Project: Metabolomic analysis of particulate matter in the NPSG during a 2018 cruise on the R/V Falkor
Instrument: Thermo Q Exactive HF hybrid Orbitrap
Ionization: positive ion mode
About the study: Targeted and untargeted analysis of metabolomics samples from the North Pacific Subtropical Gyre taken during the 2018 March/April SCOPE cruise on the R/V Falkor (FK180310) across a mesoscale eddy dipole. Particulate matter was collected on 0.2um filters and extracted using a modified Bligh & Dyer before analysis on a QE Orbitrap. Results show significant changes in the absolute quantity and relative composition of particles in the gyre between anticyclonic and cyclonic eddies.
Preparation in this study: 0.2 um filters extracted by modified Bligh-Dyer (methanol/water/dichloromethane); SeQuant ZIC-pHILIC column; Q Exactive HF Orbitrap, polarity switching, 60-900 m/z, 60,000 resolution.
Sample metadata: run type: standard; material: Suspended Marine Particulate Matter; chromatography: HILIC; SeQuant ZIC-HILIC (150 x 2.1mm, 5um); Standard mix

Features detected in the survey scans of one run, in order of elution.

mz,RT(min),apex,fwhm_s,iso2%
72.045,19.48,2.6e4,12,-
341.196,19.48,2.2e4,6,-
253.965,19.50,5.0e4,208,-
115.095,19.50,4.7e4,345,-
212.212,19.50,4.3e4,219,-
151.097,19.50,3.6e4,37,-
278.212,19.50,2.8e4,25,-
223.021,19.50,2.6e4,24,-
241.107,19.50,2.6e4,14,-
524.897,19.50,2.5e4,9,-
152.107,19.50,2.3e4,6,-
186.185,19.50,2.3e4,7,-
123.117,19.51,8.3e4,75,-
269.138,19.51,3.4e4,10,-
145.934,19.51,3.4e4,122,-
329.964,19.51,2.4e4,6,-
198.149,19.51,2.3e4,6,-
301.164,19.53,2.5e4,5,-
271.154,19.56,3.1e4,9,-
304.922,19.56,2.8e4,6,-
143.067,19.56,2.8e4,8,-
89.080,19.58,2.8e4,13,-
132.066,19.58,2.6e4,10,-
156.991,19.58,2.3e4,5,-
73.065,19.59,2.8e4,41,-
253.180,19.59,2.3e4,13,-
336.326,19.62,3.1e4,33,-
121.065,19.62,2.5e4,7,-
222.024,19.64,2.5e4,9,-
200.005,19.65,3.6e4,20,-
167.050,19.65,3.3e4,18,-
525.894,19.65,2.9e4,7,-
168.102,19.65,2.7e4,21,-
227.201,19.65,2.5e4,9,-
143.040,19.67,4.2e4,187,-
123.112,19.67,3.5e4,14,-
234.185,19.67,3.0e4,11,-
227.262,19.67,2.9e4,33,-
348.202,19.67,2.8e4,11,-
283.154,19.68,2.9e4,22,-
161.013,19.68,2.6e4,9,-
225.149,19.68,2.4e4,16,-
84.045,19.70,3.2e4,61,-
102.029,19.70,3.1e4,6,-
124.025,19.70,3.0e4,7,-
143.067,19.73,2.4e4,13,-
140.067,19.74,2.6e4,19,-
285.170,19.74,2.6e4,24,-
276.181,19.76,3.3e4,51,-
217.006,19.76,3.1e4,17,-
146.081,19.76,2.9e4,9,-
122.060,19.76,2.9e4,27,-
187.144,19.76,2.7e4,12,-
71.030,19.76,2.7e4,10,-
215.972,19.76,2.6e4,14,-
128.082,19.76,2.5e4,14,-
269.138,19.77,2.5e4,13,-
113.096,19.79,3.5e4,162,-
165.012,19.79,2.8e4,8,-
284.295,19.79,2.6e4,5,-
122.970,19.80,4.7e4,5,-
140.017,19.80,4.1e4,74,-
260.149,19.80,3.8e4,104,-
165.128,19.80,2.6e4,8,-
167.071,19.80,2.5e4,6,-
225.984,19.82,4.3e4,95,-
239.964,19.82,3.1e4,31,-
96.056,19.82,2.2e4,6,-
348.202,19.84,3.9e4,90,-
318.902,19.84,2.1e4,6,-
124.025,19.85,2.4e4,13,-
140.107,19.85,2.0e4,6,-
72.045,19.87,3.2e4,50,-
139.087,19.87,2.6e4,12,-
123.112,19.88,4.2e4,6,-
153.127,19.88,3.2e4,93,-
220.118,19.88,2.8e4,9,-
85.051,19.90,2.6e4,28,-
290.269,19.91,3.8e4,84,-
241.155,19.91,2.8e4,67,-
220.990,19.93,4.4e4,69,-
145.934,19.93,3.2e4,99,-
105.066,19.93,3.1e4,55,-
105.034,19.93,3.1e4,56,-
181.994,19.93,3.1e4,77,-
180.102,19.93,2.7e4,24,-
392.228,19.94,3.5e4,42,-
180.998,19.94,3.1e4,18,-
163.112,19.94,3.0e4,26,-
243.207,19.94,2.1e4,13,-
114.055,19.96,3.2e4,26,-
305.957,19.96,3.1e4,37,-
223.021,19.96,3.0e4,41,-
223.953,19.96,2.8e4,7,-
218.003,19.96,2.7e4,6,-
218.955,19.97,6.3e4,50,-
241.107,19.97,2.5e4,7,-
297.049,19.97,2.4e4,6,-
198.007,19.99,9.8e4,137,-
132.066,19.99,3.0e4,9,-
